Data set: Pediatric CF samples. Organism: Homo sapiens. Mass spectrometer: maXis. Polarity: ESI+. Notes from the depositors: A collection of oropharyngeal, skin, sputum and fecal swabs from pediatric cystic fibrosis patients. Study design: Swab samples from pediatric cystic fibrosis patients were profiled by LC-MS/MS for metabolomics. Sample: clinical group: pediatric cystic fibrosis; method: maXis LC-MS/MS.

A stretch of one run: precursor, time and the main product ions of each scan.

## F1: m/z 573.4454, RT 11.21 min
strong (>30%): 261.145 411.361
medium (5-30%): 262.150 263.156 289.183 311.302 317.210 337.103 412.363 413.367 571.426 573.447
weak (<5%): 159.121 309.290

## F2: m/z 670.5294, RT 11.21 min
strong (>30%): 323.257 670.529
medium (5-30%): 195.120 307.264 324.255 667.513 668.503
weak (<5%): 137.134 195.102 227.200 251.236 263.236 279.233 325.200

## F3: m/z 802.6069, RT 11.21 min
strong (>30%): 323.254 802.610
medium (5-30%): 115.075 227.199 228.198 283.260 307.261 325.271 327.200 337.105 798.652 799.565 800.548 800.597

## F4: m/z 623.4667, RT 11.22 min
strong (>30%): 211.093 227.199 228.203 395.363 621.503 623.467
medium (5-30%): 133.100 167.105 171.114 229.207 283.264 323.267 438.275 620.468

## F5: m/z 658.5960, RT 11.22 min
strong (>30%): 309.277 345.238
medium (5-30%): 227.202 310.280 311.295 399.208 401.230 403.243 589.437 593.458 655.446 655.508 656.460 656.514

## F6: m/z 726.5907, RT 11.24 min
strong (>30%): 723.576 724.576 726.591
medium (5-30%): 262.252 263.256 389.243 409.265 438.292 447.287 467.306 505.331 563.382 593.454 679.466

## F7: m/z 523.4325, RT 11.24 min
strong (>30%): 523.427
medium (5-30%): 137.135 139.116 151.110 262.250 325.213 521.458
weak (<5%): 133.088 142.106 163.076 282.289 282.317 329.324 521.426

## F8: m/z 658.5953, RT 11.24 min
strong (>30%): 309.276
medium (5-30%): 227.196 247.093 310.285 311.289 345.238 401.222 404.242 593.454 655.469 655.518 656.478
weak (<5%): 346.233 403.252

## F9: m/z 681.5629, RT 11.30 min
strong (>30%): 679.546 681.563
medium (5-30%): 284.264 337.104 365.134 678.532
weak (<5%): 283.263 285.271 338.103 339.108 366.138 401.230 411.358 677.539

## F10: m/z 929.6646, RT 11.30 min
strong (>30%): 117.091 159.135 233.170 244.166 926.681 927.698 929.662
medium (5-30%): 157.123 175.130 215.149 273.194 680.462 737.497 925.711

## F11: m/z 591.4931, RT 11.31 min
strong (>30%): 283.263 589.439 591.493
medium (5-30%): 147.042 152.990 154.094 165.088 237.054 284.261 305.170 310.310 333.203 561.416 588.457

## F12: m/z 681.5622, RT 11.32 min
strong (>30%): 679.548 681.563
medium (5-30%): 283.263 284.266 337.103 365.135 366.136 678.537
weak (<5%): 261.148 285.269 338.110 361.229 401.234 677.533

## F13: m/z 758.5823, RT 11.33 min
strong (>30%): 323.256 758.581
medium (5-30%): 184.075 227.201 228.202 283.259 284.264 307.258 324.262 365.135 395.362 397.381 755.573 756.590

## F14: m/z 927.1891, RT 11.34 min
strong (>30%): 117.090 157.120 175.133 215.142 233.173 270.708 300.231 331.220 447.292 737.494 923.049 923.676 925.629 927.186

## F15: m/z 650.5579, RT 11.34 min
strong (>30%): 227.199 337.104
medium (5-30%): 338.107 363.264 647.460 648.491
weak (<5%): 89.061 228.202 280.269 283.268 364.274 521.379 525.846 648.449

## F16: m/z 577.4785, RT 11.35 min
strong (>30%): 227.200 575.458 577.479
medium (5-30%): 177.092 217.160 261.105 261.130 291.200 319.226 321.238 337.097 338.112 355.273 366.142

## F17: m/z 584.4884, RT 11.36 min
strong (>30%): 167.110 209.118 283.262 581.473 582.472
medium (5-30%): 149.095 191.107 197.117 287.241 303.190 305.245 323.256 329.211 549.447

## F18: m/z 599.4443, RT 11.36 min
strong (>30%): 315.159 599.451
medium (5-30%): 93.072 155.140 221.115 255.230 309.271 316.159 317.169 319.188 343.219 344.222 445.362 597.441

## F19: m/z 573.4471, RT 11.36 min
strong (>30%): 227.202 261.146 319.225 573.454
medium (5-30%): 113.062 135.117 153.122 169.117 228.199 279.228 291.188 317.208 365.145 571.425

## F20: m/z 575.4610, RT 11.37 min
strong (>30%): 227.199 575.460
medium (5-30%): 228.201 255.226 269.133 291.201 311.292 317.203 319.222 337.106 338.111 365.125 573.453
weak (<5%): 320.233

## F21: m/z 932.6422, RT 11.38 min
strong (>30%): 117.089 175.132 233.174 331.226 505.331 589.438 795.544 866.668 929.159 929.663 930.171 930.680 932.643
medium (5-30%): 853.588

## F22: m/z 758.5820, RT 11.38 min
strong (>30%): 262.252 323.258 755.568 758.581
medium (5-30%): 184.073 227.193 228.207 229.204 255.225 324.264 445.239 755.503 756.531 756.572

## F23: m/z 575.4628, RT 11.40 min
strong (>30%): 227.199 319.223 575.463
medium (5-30%): 228.201 319.182 320.225 337.101 365.135 573.440
weak (<5%): 255.229 269.249 291.196 312.292 321.235

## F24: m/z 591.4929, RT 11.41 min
strong (>30%): 283.259 589.443 591.491
medium (5-30%): 83.085 157.081 165.084 227.202 237.113 277.138 284.266 381.373 523.317 588.429 589.385

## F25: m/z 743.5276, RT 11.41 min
strong (>30%): 309.278
medium (5-30%): 117.090 157.121 175.134 233.173 244.165 310.279 380.244 447.288 496.825 679.463 739.575 741.539 741.572

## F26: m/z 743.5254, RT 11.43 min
strong (>30%): 309.277
medium (5-30%): 117.091 157.121 175.128 233.174 389.252 395.364 397.383 456.324 505.334 739.592 740.562 741.536 743.531

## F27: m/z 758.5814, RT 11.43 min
strong (>30%): 758.584
medium (5-30%): 184.073 227.199 255.226 262.253 280.262 307.263 309.275 323.256 337.102 367.353 477.341 755.592 756.576

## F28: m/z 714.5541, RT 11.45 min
strong (>30%): 714.555
medium (5-30%): 227.199 255.230 323.255 368.285 401.221 645.469 711.534 711.583 712.527 712.564
weak (<5%): 267.266 283.262 447.290

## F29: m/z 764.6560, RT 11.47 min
strong (>30%): 283.263
medium (5-30%): 181.120 227.200 284.264 307.260 309.274 325.268 326.274 451.306 481.360 599.453 761.566 761.611 762.561

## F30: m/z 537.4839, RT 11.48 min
strong (>30%): 105.035 111.080 137.100 147.114 157.101 165.161 221.149 254.152 262.257 282.279 323.275 391.269 535.435 535.468

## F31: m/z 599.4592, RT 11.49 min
strong (>30%): 343.221 599.461
medium (5-30%): 301.210 341.205 344.221 597.440 597.485
weak (<5%): 170.117 255.226 319.182 337.103 342.200 412.365 581.456

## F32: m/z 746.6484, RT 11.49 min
strong (>30%): 309.278
medium (5-30%): 310.279 311.292 744.495 744.835 746.644
weak (<5%): 269.251 307.258 554.366 577.478 679.447 743.539 744.153 744.562

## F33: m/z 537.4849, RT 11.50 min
strong (>30%): 91.058 105.071 135.119 137.100 153.127 168.166 175.149 228.203 237.163 282.282 295.098 360.139 365.132 535.428

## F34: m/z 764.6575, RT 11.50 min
strong (>30%): 227.207 283.261 325.271
medium (5-30%): 133.085 185.128 255.229 256.233 307.258 309.273 599.455 625.478 626.480 761.535 761.580

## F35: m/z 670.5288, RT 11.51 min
strong (>30%): 670.529
medium (5-30%): 323.253 343.222 599.461 600.463
weak (<5%): 175.149 228.205 249.080 259.087 307.263 325.190 601.479 667.557 668.546

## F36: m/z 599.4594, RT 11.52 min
strong (>30%): 341.205 343.219 599.455
medium (5-30%): 149.132 183.138 245.222 261.215 279.228 319.184 319.221 342.214 344.221 365.136 597.445

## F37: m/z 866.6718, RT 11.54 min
strong (>30%): 866.672
medium (5-30%): 175.130 213.162 283.262 337.106 339.327 583.429 599.452 697.535 808.568 842.235 863.677 863.738 864.674

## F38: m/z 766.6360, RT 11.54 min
strong (>30%): 255.230 283.262 284.264
medium (5-30%): 227.200 256.236 307.274 309.278 455.314 483.279 599.453 763.580 764.587 764.655 766.641

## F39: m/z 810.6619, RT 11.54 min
strong (>30%): 117.089 227.201 255.232 283.262 307.265 808.649 810.652
medium (5-30%): 101.067 177.112 262.253 309.273 366.149 499.361 808.573

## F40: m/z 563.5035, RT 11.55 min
strong (>30%): 227.199
medium (5-30%): 109.099 161.134 163.150 175.109 223.134 227.235 228.202 243.099 281.303 282.273 561.122 561.389
weak (<5%): 89.059

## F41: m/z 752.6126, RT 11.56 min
strong (>30%): 227.199 752.609
medium (5-30%): 193.155 228.202 262.268 269.247 270.250 311.289 411.360 471.305 749.585
weak (<5%): 310.272 749.550 749.621

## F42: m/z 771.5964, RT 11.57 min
strong (>30%): 769.611 771.598
medium (5-30%): 121.101 133.084 183.103 219.122 227.958 351.191 411.362 485.289 486.305 767.612 768.540 768.612

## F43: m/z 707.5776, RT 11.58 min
strong (>30%): 227.198 707.578
medium (5-30%): 228.201 309.277 310.283 311.288 365.134
weak (<5%): 133.086 283.263 312.294 366.138 643.459 705.549 705.644

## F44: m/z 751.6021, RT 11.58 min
strong (>30%): 227.200 751.604
medium (5-30%): 309.274 310.280 311.294
weak (<5%): 159.122 175.147 228.203 255.231 269.246 312.299 748.557 749.560 749.608

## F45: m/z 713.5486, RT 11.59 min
strong (>30%): 713.557
medium (5-30%): 97.065 125.096 167.106 203.188 227.198 228.201 255.055 403.207 429.258 709.584 710.581 711.514 711.553

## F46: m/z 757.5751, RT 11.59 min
strong (>30%): 133.099 262.249 411.357 753.597 755.609
medium (5-30%): 245.157 263.258 307.152 323.256 335.214 577.526 692.577 754.583 754.611

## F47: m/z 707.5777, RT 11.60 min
strong (>30%): 227.199 365.135 707.579
medium (5-30%): 228.204 309.280 310.275 311.291 366.140
weak (<5%): 233.076 312.299 704.501 705.530 705.557 705.613

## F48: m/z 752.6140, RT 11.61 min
strong (>30%): 227.200 752.609
medium (5-30%): 228.200 255.233 256.234 311.289 749.570 749.616 750.591
weak (<5%): 121.100 310.274 312.292 365.140 470.293

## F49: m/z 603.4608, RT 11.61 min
strong (>30%): 319.185 601.475
medium (5-30%): 123.104 177.122 227.200 253.213 263.163 283.251 305.169 317.170 321.240 343.217 365.142 600.435

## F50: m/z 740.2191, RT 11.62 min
strong (>30%): 117.091 175.135 215.148 233.173 438.287 563.377 621.415 679.462 737.608
medium (5-30%): 206.140 389.253 447.289 448.293 737.511

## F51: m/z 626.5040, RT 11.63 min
strong (>30%): 317.171 626.504
medium (5-30%): 315.155 323.256 389.243 447.288 505.338 621.423 623.530
weak (<5%): 145.100 177.123 277.179 343.223 563.378

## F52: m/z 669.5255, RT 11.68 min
strong (>30%): 599.460 669.523
medium (5-30%): 227.198 343.224 344.228 600.465 602.469 666.563 667.513 667.559
weak (<5%): 229.212 325.200 365.134 389.238

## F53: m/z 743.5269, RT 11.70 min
strong (>30%): 175.132 233.174 309.279 409.264 447.291 467.309 505.335 563.374 676.579 737.505 741.579
medium (5-30%): 117.091 157.122 679.453

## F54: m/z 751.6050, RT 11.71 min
strong (>30%): 751.603
medium (5-30%): 227.199 269.250 309.281 310.281 353.227 748.570 748.650 749.533 749.599
weak (<5%): 255.232 311.300 615.423 747.583

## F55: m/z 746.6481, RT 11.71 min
strong (>30%): 309.278 744.842
medium (5-30%): 310.279 311.291 409.274 409.769 410.261 447.296 467.308 505.332 676.586 679.466 744.565 746.646

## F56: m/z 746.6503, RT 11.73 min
strong (>30%): 309.278 744.842
medium (5-30%): 310.282 337.102 380.243 438.286 467.811 554.862 676.583 677.585 679.462 737.499 743.581 744.547

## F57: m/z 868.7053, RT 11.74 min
strong (>30%): 255.232 865.701 866.678 868.707
medium (5-30%): 157.121 177.105 256.233 281.250 283.262 297.278 299.251 581.419 732.634 865.624

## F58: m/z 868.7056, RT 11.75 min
strong (>30%): 255.230 866.674 868.706
medium (5-30%): 119.085 183.212 226.946 256.231 280.266 283.268 435.292 865.617 865.694
weak (<5%): 297.276 735.437

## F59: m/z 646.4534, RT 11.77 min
strong (>30%): 115.077 117.089 157.122 175.133 186.122 233.174 337.109 387.229 389.247 447.290 563.377 621.424 643.471 646.461

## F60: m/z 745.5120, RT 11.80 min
strong (>30%): 117.091 309.279 337.103 737.503 745.516
medium (5-30%): 186.121 233.177 389.247 438.284 447.286 467.306 676.585 743.528 743.571

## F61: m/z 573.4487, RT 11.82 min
strong (>30%): 227.200
medium (5-30%): 228.202 233.113 234.115 291.192 319.222 337.101 573.451
weak (<5%): 83.086 109.102 133.086 262.150 311.293 571.417

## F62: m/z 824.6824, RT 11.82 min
strong (>30%): 255.230
medium (5-30%): 256.236 283.260 297.276 315.282 387.310 525.839 553.433 821.647 822.249 822.565 822.665 822.896 824.674

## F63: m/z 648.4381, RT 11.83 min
strong (>30%): 337.103 648.442
medium (5-30%): 117.090 175.134 233.173 283.257 313.196 338.106 389.252 447.296 467.308 505.333 563.378 621.419

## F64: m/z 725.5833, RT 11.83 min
strong (>30%): 255.231 723.565 725.593
medium (5-30%): 147.122 173.120 227.197 256.234 265.142 283.267 284.264 341.219 465.370 621.413 659.473

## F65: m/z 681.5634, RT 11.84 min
strong (>30%): 365.135 681.563
medium (5-30%): 255.230 284.265 337.103 366.134 679.544
weak (<5%): 183.099 227.200 283.268 285.267 338.112 361.235 401.231

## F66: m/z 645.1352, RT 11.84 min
strong (>30%): 157.121 175.136 186.128 233.178 273.196 291.215 389.255 447.287 467.304 496.326 505.335 506.337 563.378 621.419

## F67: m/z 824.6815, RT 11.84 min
strong (>30%): 255.231 824.683
medium (5-30%): 256.231 283.265 297.282 387.304 409.259 821.658 822.237 822.562 822.706
weak (<5%): 117.098 145.100 496.326

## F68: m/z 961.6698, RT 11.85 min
strong (>30%): 244.165 853.581 958.185 958.696 959.191 959.690 961.661
medium (5-30%): 175.132 302.209 447.293 561.356 795.545 957.721 958.774

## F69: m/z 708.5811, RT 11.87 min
strong (>30%): 365.134 708.585
medium (5-30%): 366.139 367.136
weak (<5%): 213.074 227.200 233.176 309.273 312.294 313.297 371.248 399.210 412.423 705.512

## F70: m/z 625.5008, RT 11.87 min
strong (>30%): 625.498
medium (5-30%): 97.076 139.115 223.131 227.200 228.198 229.216 233.176 283.160 317.168 343.195 472.385 622.518 623.518

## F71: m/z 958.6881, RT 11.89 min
strong (>30%): 117.090 157.119 175.132 233.176 956.208 956.766 958.687
medium (5-30%): 115.073 186.122 273.185 291.213 621.413 679.455 955.702

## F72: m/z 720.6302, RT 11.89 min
strong (>30%): 283.261
medium (5-30%): 227.199 231.177 233.169 255.233 283.175 284.265 307.263 308.264 309.279 325.275 325.297 411.362 717.519

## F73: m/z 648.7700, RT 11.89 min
strong (>30%): 337.104
medium (5-30%): 117.091 157.125 175.132 186.121 313.198 380.239 389.251 438.787 447.288 503.319 505.333 621.416 648.775

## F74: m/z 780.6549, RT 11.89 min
strong (>30%): 255.233 780.654
medium (5-30%): 117.092 125.096 233.171 256.238 283.260 284.263 297.281 461.292 636.491 777.620 778.592 778.682

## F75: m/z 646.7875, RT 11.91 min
strong (>30%): 117.092 175.132 186.124 215.145 233.175 244.164 291.215 337.100 389.250 447.290 496.328 505.332 563.374 621.422

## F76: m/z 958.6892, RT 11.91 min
strong (>30%): 117.090 175.132 233.173 273.188 956.209 956.754 958.691
medium (5-30%): 291.216 302.207 331.731 389.262 447.301 621.423 955.685

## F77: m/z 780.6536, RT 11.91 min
strong (>30%): 255.230 256.233
medium (5-30%): 133.085 184.074 233.169 257.240 283.259 297.276 315.282 554.373 563.363 612.420 778.594 780.650

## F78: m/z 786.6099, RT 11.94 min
strong (>30%): 783.548 783.623 784.200 784.589 786.616
medium (5-30%): 157.087 171.098 184.073 215.134 237.152 255.232 445.232 491.380 784.547

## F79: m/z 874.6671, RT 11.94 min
strong (>30%): 93.073 117.093 165.130 187.147 215.145 226.951 233.176 255.226 537.401 616.465 871.603 871.676 872.651 874.669

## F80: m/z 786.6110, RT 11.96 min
strong (>30%): 783.561 783.625 784.640 786.611
medium (5-30%): 133.099 184.073 226.947 255.231 257.234 313.199 337.100 784.204 784.531 784.588

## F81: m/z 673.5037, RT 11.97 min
strong (>30%): 283.262 673.500
medium (5-30%): 163.076 284.262 307.252 309.279 325.274 385.233 387.244 389.228 648.432 648.790 671.479 671.531

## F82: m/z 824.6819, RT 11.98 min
strong (>30%): 255.230
medium (5-30%): 256.233 822.568 822.895 824.680
weak (<5%): 117.092 133.085 177.110 283.269 284.259 297.278 387.307 821.643 822.673

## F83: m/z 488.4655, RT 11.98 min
strong (>30%): 227.199
medium (5-30%): 95.053 109.104 110.110 137.048 185.084 228.205 255.239 283.015 337.105 339.102 451.405 472.353 486.504

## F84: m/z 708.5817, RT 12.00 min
strong (>30%): 365.133 366.136 708.581
medium (5-30%): 195.136 242.924 269.253 311.287 312.290 705.546 705.630
weak (<5%): 183.101 310.280 411.370 706.536

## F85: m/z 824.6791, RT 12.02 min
strong (>30%): 255.230
medium (5-30%): 256.232 283.264 822.579 824.674
weak (<5%): 133.083 221.133 284.263 315.288 485.292 821.628 822.232 822.649 822.890

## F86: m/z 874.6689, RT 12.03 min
strong (>30%): 226.951 871.630 871.671 874.665
medium (5-30%): 117.090 133.083 149.130 381.928 419.303 693.649 710.668 737.616 870.592 872.650

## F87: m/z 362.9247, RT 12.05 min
strong (>30%): 105.034 163.077
medium (5-30%): 76.995 106.038 158.965 164.074 165.081 243.096 360.205

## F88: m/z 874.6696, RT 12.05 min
strong (>30%): 874.664
medium (5-30%): 175.139 195.100 226.956 255.229 257.235 337.105 365.136 466.302 496.326 617.421 871.667 871.709 872.633

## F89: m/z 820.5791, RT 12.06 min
strong (>30%): 133.088 255.233 529.344 679.448 795.551 818.621 818.702 820.572
medium (5-30%): 117.090 291.213 447.275 447.317 817.587 817.652

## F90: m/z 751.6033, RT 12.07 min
strong (>30%): 751.602
medium (5-30%): 133.086 167.098 183.103 213.163 309.272 311.293 411.403 747.584 748.508 748.631 749.475 749.568 749.627

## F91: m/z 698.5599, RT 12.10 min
strong (>30%): 309.278 695.580 698.555
medium (5-30%): 125.129 129.071 190.923 207.134 221.115 284.268 309.191 695.421 695.538 696.576 696.612
